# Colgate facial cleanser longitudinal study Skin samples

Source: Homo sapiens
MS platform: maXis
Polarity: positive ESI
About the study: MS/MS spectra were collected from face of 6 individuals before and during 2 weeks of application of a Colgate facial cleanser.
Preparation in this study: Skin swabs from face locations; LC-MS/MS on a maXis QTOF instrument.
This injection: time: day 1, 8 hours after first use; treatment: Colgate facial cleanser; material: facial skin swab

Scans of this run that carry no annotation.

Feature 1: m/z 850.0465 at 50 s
#Mass	Relative
183.9513	0.064
215.0721	0.066
225.9312	0.088
255.0782	0.091
259.9400	0.075
279.0494	0.125
299.9161	0.075
299.9419	0.088
311.1921	0.091
389.0677	0.109
449.9663	0.081
451.9650	0.098
452.9536	0.109
462.0025	0.068
482.0002	0.070
503.9302	0.102
552.0128	0.104
555.0330	0.088
666.9888	0.072
675.9905	0.313
676.9870	0.097
694.0309	0.063
733.2176	0.091
756.8317	0.095
808.0065	1.000
808.9640	0.079
815.4053	0.091
850.0454	0.361

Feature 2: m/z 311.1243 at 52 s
#Mass	Relative
109.0978	0.152
113.0741	0.126
136.0781	0.217
154.0284	0.176
165.0035	0.126
165.1687	0.106
173.1276	0.164
182.0786	0.563
183.0982	0.223
186.1626	0.158
227.0773	0.147
249.1652	0.155
251.1328	0.211
257.0109	0.120
266.1552	0.150
267.1590	0.111
271.2647	0.138
274.2578	0.246
275.2050	0.185
283.0316	0.106
288.1529	0.103
292.1631	0.126
293.2047	0.135
294.0998	0.314
301.1041	0.103
309.1082	0.135
309.1704	0.214
311.1272	1.000

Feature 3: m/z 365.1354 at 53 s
#Mass	Relative
124.0393	0.069
167.1012	0.050
207.0635	0.043
217.0543	0.121
232.0731	0.066
244.0476	0.106
300.0911	0.081
322.9236	0.086
327.9444	0.036
341.2395	0.069
363.1618	0.175
365.1308	1.000

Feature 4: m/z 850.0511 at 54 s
#Mass	Relative
166.9534	0.053
225.1100	0.068
229.0722	0.048
257.9284	0.058
297.9854	0.051
299.9283	0.113
320.9088	0.048
328.9642	0.053
339.1001	0.058
359.9474	0.131
388.9933	0.095
429.9453	0.051
439.0492	0.061
449.9806	0.048
460.9868	0.067
471.9739	0.058
527.1227	0.049
563.9600	0.156
565.9500	0.049
583.9706	0.056
655.9916	0.059
675.9664	0.167
693.9861	0.059
807.6620	0.053
807.9987	1.000
808.9996	0.172
810.0134	0.058
850.0485	0.248

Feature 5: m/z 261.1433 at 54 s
#Mass	Relative
132.0995	1.000
133.1059	0.280
197.1294	0.339
198.0737	0.225
201.1563	0.288
243.1369	0.572
244.1275	0.403

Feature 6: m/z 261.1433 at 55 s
#Mass	Relative
85.9636	0.193
132.1018	1.000
143.1079	0.351
167.1126	0.552
193.1174	0.517
197.1239	0.412
198.1042	0.386
198.1285	0.526
207.1482	0.500
209.1874	0.421
215.0450	0.421
216.1629	0.570
242.1527	0.561
243.1391	0.263
244.1116	0.631

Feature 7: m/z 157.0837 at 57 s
#Mass	Relative
125.0011	0.186
126.9568	0.161
157.0823	1.000

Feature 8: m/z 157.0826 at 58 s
#Mass	Relative
110.0734	0.208
124.9954	0.120
157.0810	1.000

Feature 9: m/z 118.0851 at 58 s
#Mass	Relative
91.0593	0.160
118.0879	1.000

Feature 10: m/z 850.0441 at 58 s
#Mass	Relative
216.9515	0.067
227.9314	0.095
247.9357	0.108
273.9173	0.090
276.9641	0.072
299.9270	0.096
319.9284	0.070
356.9576	0.058
359.9500	0.166
377.0266	0.095
391.9585	0.060
421.9703	0.098
451.9698	0.098
452.9388	0.070
473.8730	0.054
563.9668	0.075
661.8378	0.054
675.9533	0.066
675.9869	0.129
677.1636	0.064
693.9880	0.078
808.0002	1.000
808.9930	0.181
809.0490	0.051
809.9905	0.060
810.0411	0.118
842.2510	0.051
850.0533	0.296

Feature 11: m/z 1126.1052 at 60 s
#Mass	Relative
188.0714	0.291
205.0963	1.000
206.1043	0.088
922.0259	0.181
923.0345	0.050

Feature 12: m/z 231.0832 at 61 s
#Mass	Relative
86.0964	0.090
133.0614	0.115
169.0758	0.124
177.1600	0.065
185.1630	0.056
196.1397	0.070
218.1415	0.110
224.0377	0.085
229.1108	0.081
231.0819	1.000

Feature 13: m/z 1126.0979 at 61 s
#Mass	Relative
188.0680	0.367
205.0964	1.000
206.1004	0.133
922.0058	0.126

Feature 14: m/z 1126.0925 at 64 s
#Mass	Relative
143.0642	0.041
188.0700	0.384
205.0966	1.000
206.0984	0.132
922.0129	0.276
923.0164	0.061

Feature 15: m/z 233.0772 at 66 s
#Mass	Relative
86.0959	0.203
173.0479	0.147
173.1230	0.086
190.1317	0.135
215.0944	0.156
233.0806	1.000

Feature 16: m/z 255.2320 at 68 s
#Mass	Relative
85.1021	0.189
90.9778	0.148
109.0995	0.530
113.0923	0.136
115.0733	0.189
139.1146	0.261
141.1593	0.231
153.1213	0.201
156.1104	0.205
163.0788	0.216
191.1793	0.148
195.2020	0.189
209.1982	0.155
219.2070	1.000
221.0280	0.170
227.1266	0.246
232.9874	0.114
237.1529	0.242
237.2147	0.451
238.1077	0.182
238.2219	0.178
255.2358	0.833

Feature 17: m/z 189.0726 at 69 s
#Mass	Relative
118.0665	0.295
118.9385	0.217
129.0583	0.425
144.0783	0.203
145.0850	0.208
146.0600	0.753
147.0505	0.193
147.1040	0.270
170.0606	0.362
189.0721	1.000

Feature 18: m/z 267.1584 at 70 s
#Mass	Relative
145.0484	0.529
163.1426	0.566
169.0953	0.147
207.0627	0.346
209.0418	0.360
222.1091	0.184
249.1243	0.228
249.2195	0.243
267.1560	1.000

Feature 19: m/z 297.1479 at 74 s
#Mass	Relative
95.1028	0.069
183.0717	0.186
201.9393	0.263
206.1116	0.279
219.2072	0.142
220.2064	0.154
239.2335	0.053
257.2480	0.158
275.2458	0.279
277.1152	0.142
278.1218	0.093
279.1254	0.312
295.1524	0.219
297.1454	1.000

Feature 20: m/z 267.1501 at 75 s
#Mass	Relative
101.9088	0.168
125.1342	0.040
132.9747	0.241
141.1602	0.145
165.1272	0.139
166.0804	0.221
180.0626	0.224
183.0965	0.191
185.0555	0.125
191.1750	0.162
209.0791	0.175
227.0197	0.116
244.1006	0.201
249.1436	0.145
251.0881	0.139
251.1560	0.046
257.0741	0.175
267.1524	1.000

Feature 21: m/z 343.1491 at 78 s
#Mass	Relative
127.0371	0.204
139.1136	0.298
149.1314	0.287
163.0774	0.642
170.0892	0.136
181.0433	0.043
183.0546	0.140
183.1031	1.000
205.8725	0.240
280.1826	0.061
290.1951	0.072
295.1920	0.125
321.2249	0.168
325.1678	0.254
325.9474	0.151
327.1990	0.247
331.2319	0.108
341.1680	0.179
341.2760	0.151

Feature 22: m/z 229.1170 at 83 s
#Mass	Relative
113.0559	0.115
116.0661	0.128
118.0859	0.293
150.0565	0.128
155.1208	0.136
164.0737	0.219
169.0875	0.171
174.1323	0.213
183.1063	0.477
184.1111	0.141
186.2282	0.053
193.0920	0.051
211.1052	0.160
216.0918	0.211
217.0728	0.112
229.1134	1.000

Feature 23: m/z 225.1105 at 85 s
#Mass	Relative
95.8618	0.083
97.9684	0.225
160.9684	0.190
161.0457	0.213
183.0957	0.130
201.0904	0.447
225.1070	1.000

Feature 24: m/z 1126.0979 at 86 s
#Mass	Relative
188.0703	0.664
189.0684	0.094
205.0968	1.000
206.1037	0.114
565.9499	0.064
921.9821	0.225
922.0212	0.270
923.0093	0.082

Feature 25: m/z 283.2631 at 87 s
#Mass	Relative
86.0972	0.907
95.0889	1.000
97.0995	0.747
133.0858	0.693
142.9706	0.667
151.1457	0.773
168.0646	0.760
191.1782	0.853
207.0984	0.907
225.2160	0.627
237.2263	0.253

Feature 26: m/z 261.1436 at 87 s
#Mass	Relative
85.0265	0.151
86.0944	0.397
125.0945	0.199
132.1038	1.000
143.1026	0.224
144.1062	0.141
162.1321	0.103
170.0564	0.135
172.9781	0.180
198.1134	0.167
207.0166	0.164
222.0757	0.205
225.1208	0.180
233.0641	0.115
243.0345	0.160
244.1130	0.176
245.0578	0.048

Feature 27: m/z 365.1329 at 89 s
#Mass	Relative
117.0243	0.843
117.0872	0.750
122.0627	0.666
164.0222	0.323
185.0762	0.740
189.0616	0.552
219.0958	0.500
229.1123	0.646
235.0826	0.448
261.1250	1.000
279.1035	0.812
299.0846	0.479
319.1945	0.458
324.1556	0.406
331.2216	0.406
337.1634	0.344
341.1832	0.385
345.1697	0.865
349.2093	0.396
363.1863	0.771

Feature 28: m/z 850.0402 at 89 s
#Mass	Relative
155.0007	0.069
223.0907	0.098
248.9150	0.083
258.0515	0.099
330.1224	0.135
361.9983	0.073
369.1276	0.156
391.9366	0.189
409.0753	0.071
411.9529	0.105
423.0916	0.184
431.9365	0.090
432.9485	0.116
451.9695	0.101
454.9283	0.128
456.7427	0.083
481.3166	0.105
500.9830	0.081
501.1684	0.086
563.1556	0.101
563.9582	0.218
583.9825	0.280
651.8026	0.086
655.9730	0.180
675.9805	0.167
750.0090	0.088
808.0148	1.000
809.0200	0.283

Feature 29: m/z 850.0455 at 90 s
#Mass	Relative
120.9965	0.057
245.9382	0.075
299.9359	0.048
319.9460	0.055
337.0754	0.057
359.9448	0.058
369.1090	0.057
451.9591	0.175
455.1502	0.058
457.0123	0.071
473.1420	0.049
504.1099	0.099
523.9572	0.058
543.9578	0.109
544.9543	0.053
584.9641	0.081
635.9852	0.089
675.9870	0.069
687.9970	0.090
693.3555	0.052
694.0087	0.104
695.9828	0.107
731.2471	0.064
767.3202	0.071
808.0056	1.000
809.0126	0.212
810.0230	0.051
850.0461	0.380

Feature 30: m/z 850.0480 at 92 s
#Mass	Relative
227.9309	0.137
228.9244	0.078
245.9294	0.068
246.9264	0.070
253.1083	0.109
272.9050	0.106
297.0550	0.084
299.9279	0.081
319.9216	0.099
391.1395	0.065
420.9873	0.095
431.9344	0.101
434.9470	0.078
461.9717	0.085
468.2057	0.061
501.1630	0.096
519.0051	0.084
523.9468	0.099
543.9413	0.106
583.9905	0.102
635.9617	0.073
675.9672	0.238
676.9768	0.061
688.9399	0.064
697.0103	0.065
808.0042	1.000
809.0081	0.340
850.0500	0.571

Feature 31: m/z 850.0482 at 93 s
#Mass	Relative
225.1106	0.092
227.9217	0.060
254.0397	0.061
255.1258	0.069
276.9662	0.081
297.1323	0.090
309.2104	0.076
317.9459	0.130
319.9305	0.099
328.0691	0.072
359.9434	0.159
360.9428	0.110
433.9289	0.078
452.9328	0.070
471.9584	0.101
513.9413	0.074
543.9649	0.121
558.0952	0.076
583.9474	0.070
655.9631	0.132
675.9723	0.204
676.9282	0.094
689.0923	0.067
696.0296	0.061
807.9964	1.000
808.9904	0.350
820.9739	0.072
850.0518	0.634

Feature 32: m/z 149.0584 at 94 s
#Mass	Relative
95.0468	0.133
116.9717	0.140
149.0561	1.000

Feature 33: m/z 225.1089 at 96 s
#Mass	Relative
96.0906	0.127
121.1023	0.104
125.1004	0.201
140.0560	0.033
141.9494	0.115
159.0739	0.120
159.9659	0.232
183.0982	0.181
207.2059	0.122
225.1069	1.000

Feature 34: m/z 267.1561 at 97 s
#Mass	Relative
86.0997	0.439
120.0788	1.000
159.1196	0.293
197.0140	0.390
212.9530	0.455
223.1291	0.447
239.1587	0.211
248.9964	0.260
249.0785	0.260
249.1510	0.537
250.1772	0.301
256.1217	0.317

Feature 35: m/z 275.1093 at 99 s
#Mass	Relative
83.0824	0.186
159.1192	0.139
162.0719	0.107
165.1566	0.194
198.1252	0.111
203.0803	0.075
217.1039	0.096
258.1430	0.143
259.1042	0.216
260.0213	0.088
273.1673	0.070
275.1108	1.000

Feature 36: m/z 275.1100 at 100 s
#Mass	Relative
132.0687	0.148
146.0390	0.096
162.0719	0.099
166.0850	0.133
229.0519	0.084
233.9831	0.079
235.0877	0.099
257.0913	0.103
257.1332	0.092
257.2431	0.060
273.1426	0.066
275.1074	1.000

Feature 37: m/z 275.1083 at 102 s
#Mass	Relative
111.0773	0.131
116.0382	0.112
217.0992	0.153
231.0890	0.116
241.1109	0.096
257.1195	0.088
257.2441	0.096
258.1059	0.080
259.1104	0.108
275.1116	1.000

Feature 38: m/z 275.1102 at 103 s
#Mass	Relative
162.0362	0.035
207.0187	0.029
211.1654	0.033
217.1093	0.066
223.1363	0.045
232.0849	0.042
233.0753	0.063
235.0930	0.023
237.0597	0.039
239.1673	0.051
247.0816	0.051
255.2305	0.049
257.1168	0.028
257.1492	0.051
257.2459	0.072
258.0838	0.022
259.1018	0.046
273.1185	0.058
273.1584	0.042
273.2521	0.063
273.2803	0.033
275.1099	1.000

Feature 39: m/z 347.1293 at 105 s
#Mass	Relative
109.0271	0.131
125.0945	0.161
130.0811	0.136
153.0584	0.194
159.0739	0.212
170.0523	0.169
180.0924	0.096
185.0815	1.000
189.0755	0.164
205.9808	0.199
224.1071	0.128
227.0868	0.141
272.0365	0.065
283.1510	0.081
301.0766	0.060
302.0260	0.103
304.1090	0.126
328.8711	0.050
347.1329	0.098

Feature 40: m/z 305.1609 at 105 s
#Mass	Relative
137.0591	0.463
138.0654	0.227
153.0873	0.227
169.0842	0.043
198.1222	0.227
205.1153	0.130
239.0076	0.143
255.0980	0.150
258.1351	0.143
259.1210	0.247
260.1455	0.173
261.0654	0.293
265.0683	0.157
283.1835	0.123
303.0953	0.237
305.1589	1.000

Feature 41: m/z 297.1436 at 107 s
#Mass	Relative
97.0628	0.125
111.0789	0.109
136.0759	0.091
149.1336	0.106
166.0868	0.185
178.1573	0.073
181.0902	0.111
182.1127	0.091
183.1004	0.072
190.0721	0.062
191.0827	0.142
199.0921	0.099
217.1594	0.094
220.2134	0.039
221.9440	0.121
235.2462	0.118
239.2343	0.039
250.0107	0.138
251.1558	0.091
255.2311	0.085
257.2458	0.142
258.2579	0.084
275.2548	0.097
279.1370	0.150
295.1178	0.053
295.1851	0.079
295.2498	0.089
297.1436	1.000

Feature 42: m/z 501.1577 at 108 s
#Mass	Relative
227.0841	0.133
257.1327	0.112
264.1303	0.084
267.1216	0.080
283.1438	0.073
297.0793	0.135
299.1508	0.097
305.1216	0.105
311.1432	0.112
312.1422	0.086
315.1039	0.095
329.0972	0.095
331.1830	0.049
331.2187	0.077
369.1191	0.114
425.2217	0.056
464.2311	0.073
498.2621	0.080
499.2224	0.082
501.1631	1.000

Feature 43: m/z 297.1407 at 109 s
#Mass	Relative
83.0809	0.105
109.1019	0.081
120.0835	0.121
141.1573	0.086
161.9886	0.018
166.0882	0.232
180.0943	0.140
189.0225	0.084
192.0729	0.087
193.0700	0.073
198.0925	0.086
209.0802	0.098
210.1505	0.082
237.2222	0.079
239.2331	0.140
251.0848	0.111
254.0858	0.116
257.2477	0.163
275.2543	0.176
278.1379	0.073
279.1441	0.137
280.1420	0.098
281.1363	0.060
282.0953	0.058
295.1323	0.189
297.1431	1.000

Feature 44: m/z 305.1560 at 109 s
#Mass	Relative
81.0692	0.227
122.0367	0.200
137.0418	0.127
137.0602	0.303
138.0569	0.042
150.0638	0.255
160.0582	0.173
182.9737	0.112
199.1181	0.164
205.0924	0.191
209.0385	0.161
223.0152	0.106
233.1017	0.167
245.0780	0.103
253.1367	0.203
257.1919	0.158
266.1545	0.146
266.2144	0.148
284.2760	0.052
285.0655	0.115
285.1545	0.130
288.1601	0.127
303.0886	0.151
305.1516	1.000

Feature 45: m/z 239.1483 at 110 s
#Mass	Relative
89.0602	0.226
95.0756	0.244
101.0592	0.145
103.0311	0.056
105.0683	0.316
123.1211	0.312
133.0871	0.714
166.0872	0.205
177.1117	0.197
221.1350	0.218
222.1513	0.073
239.1514	1.000

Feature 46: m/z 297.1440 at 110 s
#Mass	Relative
98.0960	0.075
102.0514	0.088
123.0427	0.108
145.0474	0.148
166.0866	0.346
168.1454	0.077
183.0994	0.086
194.1336	0.088
197.1908	0.145
219.2132	0.090
229.0583	0.057
235.0495	0.187
239.2414	0.181
243.0440	0.134
249.1207	0.106
252.1317	0.165
253.2202	0.090
255.2351	0.203
257.2454	0.308
261.1139	0.070
273.1418	0.024
275.2535	0.093
279.1311	0.145
280.1403	0.121
295.1254	0.249
295.2099	0.126
295.2345	0.070
297.1433	1.000

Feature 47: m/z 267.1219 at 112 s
#Mass	Relative
136.0473	0.200
163.0777	0.123
165.0480	0.131
182.0968	0.141
191.1056	0.096
210.1259	0.151
231.1293	0.141
245.0442	0.101
249.1187	0.215
249.1536	0.123
249.2446	0.143
250.1568	0.168
251.2001	0.074
265.1014	0.128
267.1218	1.000

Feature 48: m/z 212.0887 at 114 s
#Mass	Relative
95.0846	0.138
105.0325	0.194
109.0632	0.241
113.9664	0.276
124.1198	0.257
125.0937	0.116
167.0718	0.223
169.0831	0.254
177.0515	0.122
177.0824	0.260
193.0871	0.160
193.1197	0.154
195.1036	0.385
212.0863	1.000

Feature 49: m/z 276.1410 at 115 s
#Mass	Relative
99.0839	0.229
125.0401	0.133
125.0933	0.226
131.0701	0.142
162.0398	1.000
189.0952	0.266
190.1214	0.158
199.0897	0.226
206.0713	0.139
217.1084	0.149
217.1440	0.186
222.9895	0.207
227.1190	0.040
229.9935	0.115
230.1370	0.313
237.1054	0.161
248.0891	0.118
257.0690	0.149
257.1488	0.152
259.1752	0.186
261.1291	0.090

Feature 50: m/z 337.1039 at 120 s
#Mass	Relative
155.1096	0.064
180.0975	0.046
190.1390	0.037
221.1128	0.035
250.1145	0.048
253.0826	0.021
291.2661	0.038
294.1172	0.029
301.1534	0.024
307.0672	0.030
313.1439	0.014
319.1251	0.178
327.0679	0.056
337.0998	1.000

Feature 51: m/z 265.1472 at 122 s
#Mass	Relative
111.0466	0.102
130.0541	0.116
147.0811	0.193
158.9942	0.064
160.9929	0.098
165.0866	0.027
166.0857	0.160
173.0724	0.104
175.0757	0.120
176.0776	0.116
205.0835	0.129
220.1401	0.104
229.1095	0.127
236.1260	0.033
247.0934	0.144
247.1298	0.158
249.1455	0.111
265.1498	1.000
